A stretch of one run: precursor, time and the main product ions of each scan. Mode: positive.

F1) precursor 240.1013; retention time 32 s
240.1016 100
216.9508 3
202.9972 3
195.1232 4
133.0858 4
129.1579 3
91.8909 4
89.0598 4
86.0963 4
84.9597 4
60.9355 2

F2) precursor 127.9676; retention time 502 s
112.9668 9
111.9683 63
86.9412 4
86.0064 100
85.0069 4
77.0012 54

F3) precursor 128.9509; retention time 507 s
113.9637 80
111.9683 6
87.0040 100
86.0064 7
77.9988 67
77.0012 5

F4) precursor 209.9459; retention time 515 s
192.1022 6
183.0920 5
168.0767 13
151.0392 7
147.0310 5
146.0298 53
145.0009 5
143.9971 8
128.0193 23
126.9900 13
126.0119 4
125.9864 18
100.0243 6
88.9527 10
86.9642 8
86.9557 10
85.9632 18
84.9597 100
83.9074 4
80.9480 5
64.0162 13

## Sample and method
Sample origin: Mus sp.
Mass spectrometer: Q Exactive
Run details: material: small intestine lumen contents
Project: Mice GI lumen contents
Keywords: Metabolomics, Mice, Mice GI contents
